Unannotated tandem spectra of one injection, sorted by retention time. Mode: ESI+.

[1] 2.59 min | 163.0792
• '163.0753','100'
• '105.0338','49'
• '136.0737','15'
• '107.0732','11'
• '153.9484','11'
• '145.0432','10'
• '123.0803','9'
• '146.0283','8'
• '118.9394','5'

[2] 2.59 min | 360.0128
• '163.0742','100'
• '164.0775','13'
• '105.0333','11'
• '255.2547','9'
• '131.0555','8'
• '257.1119','8'
• '238.1225','7'
• '285.9152','7'
• '297.9854','6'
• '267.1102','6'
• '291.0858','5'
• '149.0452','5'
• '210.0691','5'
• '243.1029','5'
• '204.0595','5'
• '272.1588','5'
• '86.0952','4'
• '203.1693','4'
• '228.1356','4'
• '156.0659','4'
• '176.9711','4'
• '231.0735','4'

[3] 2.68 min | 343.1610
• '163.0756','100'
• '105.0332','36'
• '86.0963','13'
• '164.0780','10'
• '105.0509','5'
• '144.0969','4'
• '100.9919','4'
• '128.1125','4'
• '161.0730','4'
• '213.1047','4'
• '271.1027','4'
• '287.0777','4'
• '185.1724','3'
• '282.2739','3'
• '303.0727','3'
• '328.1736','3'
• '109.1001','3'
• '253.0815','3'
• '238.0629','3'
• '331.2048','3'
• '131.0367','3'
• '231.1708','3'

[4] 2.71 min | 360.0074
• '163.0750','100'
• '105.0324','24'
• '164.0762','14'
• '358.1555','13'
• '215.1146','9'
• '191.0815','9'
• '358.2376','8'
• '89.1045','7'
• '149.1152','7'
• '185.1041','7'
• '301.1573','7'
• '285.1757','6'
• '329.9572','6'
• '93.0697','6'
• '312.1868','6'
• '320.9977','6'
• '233.0890','6'
• '159.0303','5'
• '238.1245','5'
• '158.9857','5'
• '342.1496','5'
• '303.1679','5'

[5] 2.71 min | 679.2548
• '365.1352','100'
• '337.1041','52'
• '366.1392','23'
• '338.1035','14'
• '367.1198','3'
• '142.0500','3'
• '492.1563','3'
• '561.1886','3'
• '403.1832','3'
• '328.0622','3'
• '595.8044','3'
• '588.5115','3'
• '126.0342','2'
• '337.6619','2'
• '243.0966','2'
• '364.8517','2'
• '455.1227','2'
• '327.7276','2'
• '367.1572','2'
• '556.9425','2'
• '571.1105','2'
• '573.6033','2'

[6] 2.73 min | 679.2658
• '365.1358','100'
• '337.1046','57'
• '366.1293','23'
• '496.9588','5'
• '365.0781','4'
• '120.0809','4'
• '338.1022','4'
• '413.9590','4'
• '622.0287','3'
• '557.5862','3'
• '289.0368','3'
• '156.1936','3'
• '590.8889','3'
• '186.1646','3'
• '365.0362','3'
• '236.1310','2'
• '585.1533','2'
• '618.0701','2'
• '105.0613','2'
• '339.1175','2'
• '584.4594','2'
• '179.1246','2'

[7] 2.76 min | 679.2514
• '365.1349','100'
• '337.1035','72'
• '338.1076','16'
• '366.1369','16'
• '339.1106','4'
• '365.0724','4'
• '337.0181','3'
• '186.0977','3'
• '568.0463','3'
• '197.0132','3'
• '454.6665','3'
• '594.9052','2'
• '598.6808','2'
• '367.1506','2'
• '527.3114','2'
• '351.0509','2'
• '501.2015','2'
• '363.2148','2'
• '489.0886','2'
• '622.0543','2'
• '376.0878','2'
• '159.0676','2'

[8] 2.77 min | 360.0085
• '163.0746','100'
• '164.0822','13'
• '237.1306','10'
• '197.0139','10'
• '289.9394','10'
• '206.0231','9'
• '207.1351','9'
• '105.0370','9'
• '187.1026','9'
• '202.1297','9'
• '306.9410','9'
• '149.0592','8'
• '236.9778','8'
• '205.0138','7'
• '332.1775','7'
• '238.0197','7'
• '339.9941','7'
• '268.9471','6'
• '285.0094','6'
• '295.0122','6'
• '211.9120','5'
• '240.0895','5'

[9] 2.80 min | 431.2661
• '431.2647','100'
• '137.0612','58'
• '307.1874','44'
• '236.1287','33'
• '221.1275','31'
• '250.1385','31'
• '267.1656','28'
• '253.1545','23'
• '105.0327','22'
• '254.1471','19'
• '425.0704','18'
• '269.1087','17'
• '163.0725','17'
• '193.1109','14'
• '389.0464','13'
• '149.1132','13'
• '173.0814','12'
• '248.1478','12'
• '293.0471','12'
• '268.1783','12'
• '422.8763','12'
• '251.1498','11'

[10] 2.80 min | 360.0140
• '163.0727','100'
• '164.0773','24'
• '105.0335','13'
• '348.1509','9'
• '86.0957','8'
• '235.0867','6'
• '301.1014','6'
• '197.0263','6'
• '227.1743','6'
• '311.3602','5'
• '268.0973','5'
• '206.1181','5'
• '203.9553','5'
• '107.0845','4'
• '106.0412','4'
• '231.7777','4'
• '235.0623','4'
• '262.0473','4'
• '168.0941','4'
• '231.1772','4'
• '292.1090','4'
• '107.0443','4'

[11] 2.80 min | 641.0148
• '585.2930','100'
• '325.1905','94'
• '295.1630','87'
• '337.1013','87'
• '326.1762','80'
• '338.0905','78'
• '639.3364','78'
• '283.9806','76'
• '298.8771','74'
• '334.1060','74'
• '533.2578','74'
• '621.2997','74'
• '482.1613','72'
• '573.8600','72'
• '75.8906','70'
• '124.0777','70'
• '488.0301','70'
• '136.0822','67'
• '171.0953','67'
• '240.0225','65'
• '273.9585','65'
• '296.1507','65'

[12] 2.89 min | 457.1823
• '332.0981','100'
• '333.0930','13'
• '271.0784','11'
• '314.0929','11'
• '457.1862','11'
• '149.0625','7'
• '140.0693','7'
• '257.1785','6'
• '351.0836','6'
• '315.0876','6'
• '164.0695','5'
• '238.0947','5'
• '307.0540','5'
• '271.1187','4'
• '177.0083','4'
• '454.7180','4'
• '81.0443','4'
• '99.9864','4'
• '132.1003','4'
• '200.1377','4'
• '379.1462','4'
• '427.5239','4'

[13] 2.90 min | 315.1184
• '149.0594','100'
• '150.0631','13'
• '105.0331','10'
• '106.0359','1'

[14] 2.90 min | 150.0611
• '105.0337','100'
• '89.0585','9'
• '132.0047','9'
• '106.0372','9'
• '120.0825','7'
• '106.0077','5'

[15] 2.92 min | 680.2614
• '365.1350','100'
• '337.1027','42'
• '338.1092','14'
• '366.1400','13'
• '367.1352','5'
• '365.0815','3'
• '365.0232','3'
• '483.1434','2'
• '337.1812','2'
• '523.3580','2'
• '248.2729','2'
• '363.3867','2'
• '527.1420','2'
• '568.1873','2'
• '622.0270','2'
• '668.1976','2'
• '678.4089','2'
• '339.1068','2'
• '494.5636','2'
• '569.3340','2'
• '243.0976','2'
• '665.7847','2'

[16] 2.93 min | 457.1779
• '332.0976','100'
• '333.0987','18'
• '164.0714','18'
• '169.0375','8'
• '233.0415','6'
• '229.0810','6'
• '314.0882','5'
• '257.1317','5'
• '449.2908','5'
• '196.0757','4'
• '330.9705','4'
• '129.1071','4'
• '427.0670','4'
• '455.2615','4'
• '323.9506','3'
• '242.0668','3'
• '334.0596','3'
• '377.0266','3'
• '186.0938','3'
• '245.0629','3'
• '347.2167','3'
• '381.0517','3'

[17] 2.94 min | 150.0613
• '150.0630','100'
• '105.0328','82'
• '106.0366','17'
• '119.1088','17'
• '122.0171','13'
• '146.9689','11'
• '145.0492','9'
• '95.0493','7'
• '127.0375','7'
• '132.0065','7'
• '133.0500','7'
• '128.0151','7'

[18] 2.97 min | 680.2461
• '365.1356','100'
• '337.1047','55'
• '366.1362','16'
• '338.1047','8'
• '365.0762','4'
• '337.0548','3'
• '368.1453','3'
• '469.3189','3'
• '572.5497','3'
• '363.9040','3'
• '621.9575','2'
• '244.1071','2'
• '284.1416','2'
• '657.9922','2'
• '668.3428','2'
• '133.0843','2'
• '274.0845','2'
• '541.5025','2'
• '333.1305','2'
• '374.4335','2'
• '468.3141','2'
• '601.0099','2'

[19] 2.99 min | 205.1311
• '205.1290','100'
• '105.0315','18'
• '178.1237','17'
• '197.0067','11'
• '188.1530','10'
• '97.0293','10'
• '162.9983','10'
• '160.9901','10'
• '126.0548','9'
• '186.0331','9'
• '143.9949','9'
• '95.0439','7'
• '107.0884','6'
• '179.1225','6'
• '178.0464','6'
• '162.0050','5'

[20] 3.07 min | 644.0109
• '644.0063','100'
• '641.0098','20'
• '541.5313','15'
• '641.3431','14'
• '602.0170','13'
• '641.4977','13'
• '329.0311','12'
• '334.0957','12'
• '150.0631','11'
• '279.1159','11'
• '319.0393','11'
• '408.4832','11'
• '480.9667','11'
• '488.0538','10'
• '227.1031','10'
• '286.1636','10'
• '573.1790','10'
• '185.9888','9'
• '398.2150','9'
• '536.8136','9'
• '131.0870','8'
• '293.1421','8'

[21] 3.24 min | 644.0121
• '644.0097','100'
• '335.0973','20'
• '337.1015','16'
• '149.0608','15'
• '602.0378','12'
• '243.0828','11'
• '151.0066','9'
• '222.9632','9'
• '197.0184','9'
• '374.9515','9'
• '350.9116','8'
• '511.1790','8'
• '514.7993','8'
• '622.0356','8'
• '439.9712','8'
• '334.0897','8'
• '192.1178','7'
• '432.1064','7'
• '475.1156','7'
• '493.3055','7'
• '86.0963','7'
• '217.1602','7'

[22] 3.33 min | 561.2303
• '561.2308','100'
• '368.1170','7'
• '337.1082','6'
• '256.1449','6'
• '243.1458','5'
• '109.0992','5'
• '270.1018','4'
• '275.0992','4'
• '349.1299','4'
• '548.8364','4'
• '558.3826','4'
• '322.1173','4'
• '268.9531','4'
• '307.0937','4'
• '241.1258','3'
• '486.0905','3'
• '487.5504','3'
• '352.0870','3'
• '357.1562','3'
• '392.4749','3'
• '454.8916','3'
• '188.0579','3'

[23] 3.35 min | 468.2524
• '344.1721','100'
• '468.2474','76'
• '285.1557','39'
• '271.1446','24'
• '211.1223','23'
• '210.1163','11'
• '269.1279','11'
• '345.1672','11'
• '427.6855','10'
• '199.1322','9'
• '218.0960','9'
• '466.3139','9'
• '121.0897','9'
• '169.0958','9'
• '253.2852','9'
• '263.1276','9'
• '289.0582','9'
• '197.1575','8'
• '232.0421','8'
• '405.0619','8'
• '158.1285','7'
• '236.1139','7'

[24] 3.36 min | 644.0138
• '644.0094','100'
• '149.0601','16'
• '641.3198','7'
• '390.0724','7'
• '641.0286','7'
• '568.3555','6'
• '602.0208','6'
• '582.9108','5'
• '518.2353','5'
• '609.1793','5'
• '259.0780','5'
• '252.9877','5'
• '389.1508','5'
• '622.0389','5'
• '182.0792','5'
• '215.0192','5'
• '287.1171','5'
• '399.1786','5'
• '499.0759','5'
• '241.0711','5'
• '315.1193','5'
• '334.2032','5'

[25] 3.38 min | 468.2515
• '344.1742','100'
• '468.2505','70'
• '285.1597','45'
• '286.1604','26'
• '343.1665','23'
• '212.1255','18'
• '211.1234','18'
• '271.1385','16'
• '145.1003','14'
• '457.0912','13'
• '337.1101','13'
• '345.1791','13'
• '376.9784','12'
• '390.2106','11'
• '263.1548','11'
• '396.1613','11'
• '156.0759','10'
• '217.1431','10'
• '441.5429','10'
• '462.7354','9'
• '466.1764','9'
• '116.9848','9'

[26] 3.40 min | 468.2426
• '344.1736','100'
• '468.2484','85'
• '285.1598','27'
• '156.0733','16'
• '225.1403','16'
• '386.1465','16'
• '466.3130','14'
• '138.1311','13'
• '148.0624','12'
• '269.1341','12'
• '386.1823','12'
• '270.0201','12'
• '271.2092','11'
• '212.0917','11'
• '395.0333','11'
• '212.1249','11'
• '126.0200','10'
• '302.1162','10'
• '140.0658','10'
• '294.0147','10'
• '427.1852','10'
• '187.0814','10'

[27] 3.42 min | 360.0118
• '163.0751','100'
• '105.0334','25'
• '164.0764','16'
• '316.0716','7'
• '149.0607','7'
• '171.0820','6'
• '175.1152','6'
• '205.0368','6'
• '328.6612','6'
• '263.0778','6'
• '166.0792','5'
• '110.0021','5'
• '294.9421','5'
• '196.9956','5'
• '124.0757','5'
• '135.0411','5'
• '179.0018','5'
• '317.1516','5'
• '143.0882','4'
• '165.9417','4'
• '239.1369','4'
• '247.9289','4'

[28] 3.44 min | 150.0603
• '105.0333','100'
• '150.0615','78'
• '106.0374','14'
• '138.0519','12'
• '98.9946','10'
• '78.0403','8'
• '119.0560','8'
• '128.0232','8'
• '91.0394','7'

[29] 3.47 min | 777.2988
• '463.1815','100'
• '464.1957','18'
• '295.1748','15'
• '462.8404','14'
• '633.3389','11'
• '384.9558','11'
• '651.3477','11'
• '124.0654','10'
• '459.2903','10'
• '476.7867','10'
• '557.0153','10'
• '549.9664','9'
• '558.8464','9'
• '622.0209','9'
• '570.1660','9'
• '86.0985','9'
• '404.7271','9'
• '303.0303','8'
• '346.0687','8'
• '493.8339','8'
• '775.3730','8'
• '151.0667','8'

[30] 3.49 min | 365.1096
• '238.1033','100'
• '150.0551','33'
• '239.1161','27'
• '334.0978','23'
• '180.9522','14'
• '345.1894','14'
• '233.1322','13'
• '266.8499','12'
• '288.0390','12'
• '213.0068','12'
• '243.0953','12'
• '315.9571','11'
• '277.1093','11'
• '173.1204','10'
• '221.1134','10'
• '254.1516','10'
• '234.1238','10'
• '244.9967','10'
• '282.9404','10'
• '299.9501','10'
• '316.1093','10'
• '331.0594','10'

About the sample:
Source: Homo sapiens
MS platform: impact
Extract: ethanol-water (9:1)
Method: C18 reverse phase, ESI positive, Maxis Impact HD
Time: day 12
Material: feces
Clinical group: healthy
Data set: Malawi Legume Study
Repository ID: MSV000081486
